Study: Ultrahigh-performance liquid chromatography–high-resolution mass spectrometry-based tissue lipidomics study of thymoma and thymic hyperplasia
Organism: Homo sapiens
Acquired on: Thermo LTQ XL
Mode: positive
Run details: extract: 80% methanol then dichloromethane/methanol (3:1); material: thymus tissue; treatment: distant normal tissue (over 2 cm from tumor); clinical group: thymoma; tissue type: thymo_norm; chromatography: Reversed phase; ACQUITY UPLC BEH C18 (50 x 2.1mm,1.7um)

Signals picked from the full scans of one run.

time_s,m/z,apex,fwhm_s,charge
879,786.599,5.3e3,46,-
879,426.321,4.6e3,99,-
879,878.743,4.4e3,14,-
879,732.589,4.1e3,11,-
879,795.689,3.7e3,18,-
879,384.398,3.3e3,16,-
879,859.720,3.0e3,10,-
880,681.483,3.8e4,38,1
880,758.604,1.6e4,10,1
880,1136.802,1.2e4,8,1
880,384.331,9.0e3,6,-
880,134.987,7.2e3,50,-
880,580.602,5.5e3,4,-
880,808.619,5.3e3,9,1
880,429.452,4.8e3,7,-
880,966.267,3.7e3,7,-
880,284.295,3.6e3,30,-
881,522.559,1.3e4,10,1
881,989.957,6.8e3,14,1
881,615.574,6.2e3,34,-
881,946.770,5.8e3,58,1
881,328.284,3.8e3,55,-
881,151.096,3.3e3,14,-
881,618.417,3.1e3,17,-
881,810.680,3.1e3,12,-
882,223.149,1.2e4,71,-
882,780.633,1.0e4,37,-
882,619.525,8.5e3,23,-
882,854.699,7.4e3,9,1
882,758.622,6.0e3,10,-
882,635.643,5.5e3,35,-
882,736.542,4.7e3,47,-
882,139.050,3.2e3,18,-
882,430.396,3.1e3,14,-
882,828.682,3.0e3,9,-
883,651.676,3.9e4,7,1
883,798.680,5.2e3,18,-
883,209.154,4.8e3,112,-
883,820.700,4.7e3,28,-
883,909.714,4.0e3,17,-
883,996.307,3.7e3,10,-
883,848.695,3.7e3,32,-
883,178.159,3.3e3,12,-
883,1011.939,3.1e3,6,-
884,902.743,6.7e3,48,-
884,628.599,6.5e3,8,1
884,814.700,6.2e3,6,-
884,307.055,4.1e3,28,-
884,958.808,4.0e3,24,-
884,117.146,3.2e3,18,-
885,684.613,4.3e4,9,1
885,666.602,1.4e4,9,1
885,661.537,7.9e3,16,-
885,810.636,7.5e3,9,1
885,677.510,6.2e3,13,-
885,338.326,6.1e3,11,-
885,884.732,6.1e3,28,-
885,123.091,5.7e3,14,-
885,759.623,5.6e3,9,-
885,1047.796,5.5e3,63,-
885,753.642,5.4e3,60,-
885,740.639,5.2e3,45,-
885,624.628,4.9e3,21,-
885,429.460,4.5e3,5,-
886,429.423,7.7e3,5,-
886,781.636,5.5e3,44,-
886,157.134,4.9e3,37,-
886,429.385,4.9e3,68,-
886,172.064,4.7e3,43,-
887,385.343,7.7e3,11,-
887,784.635,5.4e3,6,-
887,803.702,5.2e3,7,1
887,960.821,4.3e3,7,-
887,997.307,4.1e3,14,-
887,339.338,3.5e3,26,-
887,597.599,3.1e3,7,-
888,205.075,1.7e4,101,-
888,841.713,1.1e4,14,1
888,784.620,9.3e3,9,1
888,1046.792,7.6e3,45,-
888,267.983,7.3e3,58,-
888,929.761,4.2e3,35,-
888,404.313,4.2e3,10,-
888,171.067,3.6e3,57,-
888,956.791,3.5e3,13,-
889,974.747,5.1e3,6,1
889,937.748,4.4e3,8,-
889,818.660,4.3e3,8,-
889,818.672,3.5e3,6,-
890,667.670,1.4e4,7,1
890,752.639,9.9e3,54,-
890,604.602,9.6e3,9,1
890,903.747,4.8e3,45,-
890,876.726,4.6e3,43,-
890,844.679,4.3e3,11,-
890,899.651,4.2e3,6,-
890,698.254,3.9e3,37,-
890,814.602,3.2e3,25,-
891,644.595,1.1e4,6,-
891,1071.896,5.4e3,16,-
891,886.763,4.9e3,5,-
891,203.928,3.8e3,10,-
891,787.603,3.2e3,13,-
892,729.542,3.4e4,10,1
892,837.680,2.0e4,11,1
892,198.093,1.5e4,31,-
892,199.969,9.6e3,15,-
892,1096.906,7.4e3,7,1
892,726.622,6.3e3,30,-
892,1074.927,4.4e3,10,-
892,124.039,4.2e3,33,-
892,631.618,4.2e3,12,-
892,766.666,3.9e3,8,-
892,769.693,3.8e3,8,-
892,686.621,3.6e3,6,-
892,318.944,3.2e3,14,-
893,687.553,4.8e4,8,1
893,713.568,4.0e4,10,1
893,703.527,3.4e4,8,1
893,815.680,2.1e4,7,-
893,815.669,1.5e4,9,-
893,885.662,1.2e4,11,1
893,816.731,9.7e3,7,-
893,772.272,9.1e3,31,1
893,928.758,5.7e3,32,-
893,832.701,5.6e3,25,-
893,161.071,4.0e3,7,-
893,765.577,3.9e3,43,-
893,815.621,3.9e3,13,-
893,815.783,3.8e3,5,-
893,724.608,3.5e3,27,-
893,537.534,3.4e3,39,-
894,384.336,2.5e4,21,-
894,693.686,1.6e4,10,1
894,670.609,1.1e4,7,1
894,755.556,9.2e3,9,1
894,1070.892,7.8e3,10,-
894,256.264,4.2e3,75,-
894,178.037,4.0e3,12,-
894,853.668,3.7e3,8,-
894,429.429,3.4e3,8,-
894,241.585,3.3e3,6,-
894,302.306,3.2e3,14,-
895,764.638,1.5e4,38,-
895,384.332,1.5e4,6,-
895,338.331,1.3e4,20,-
895,907.778,1.0e4,32,1
895,630.617,1.0e4,10,-
895,920.753,7.0e3,34,-
895,708.645,5.9e3,12,-
895,339.333,5.0e3,28,-
895,344.227,3.0e3,8,-
895,950.800,3.0e3,7,-
896,739.582,1.1e4,13,1
896,738.622,8.4e3,37,1
896,191.086,5.3e3,61,-
896,809.704,5.2e3,34,-
896,799.874,4.5e3,4,-
896,774.271,4.3e3,17,-
896,788.543,3.9e3,8,-
897,964.898,2.8e4,8,1
897,760.644,2.6e4,15,1
897,338.327,1.2e4,6,-
897,199.972,7.7e3,8,-
897,858.715,5.8e3,31,-
897,138.091,5.1e3,42,-
897,937.744,4.6e3,19,-
897,870.692,4.4e3,11,-
897,885.736,4.0e3,32,-
897,224.957,3.9e3,7,-
897,158.118,3.8e3,54,-
897,146.081,3.2e3,30,-
898,598.576,1.1e4,47,-
898,789.686,5.9e3,4,-
898,779.658,4.4e3,25,-
898,906.257,2.1e4,7,1
898,906.774,1.8e4,39,-
898,802.630,1.5e4,6,1
898,910.748,7.8e3,18,1
898,911.731,6.7e3,29,-
898,909.254,5.6e3,11,1
898,213.005,5.3e3,19,-
898,781.673,5.3e3,50,-
898,907.676,4.5e3,5,-
898,782.687,3.9e3,28,-
898,939.783,3.5e3,13,-
898,131.118,3.4e3,35,-
899,812.695,1.6e4,8,-
899,596.596,5.9e3,26,-
899,778.666,4.5e3,15,-
899,488.394,3.9e3,9,-
900,620.633,3.5e4,8,1
900,860.732,2.0e4,25,-
900,199.967,9.2e3,7,-
900,948.785,5.8e3,58,1
900,265.144,4.9e3,112,-
900,850.712,4.3e3,35,-
900,117.146,3.4e3,9,-
901,198.098,1.2e4,6,-
901,778.653,9.6e3,21,-
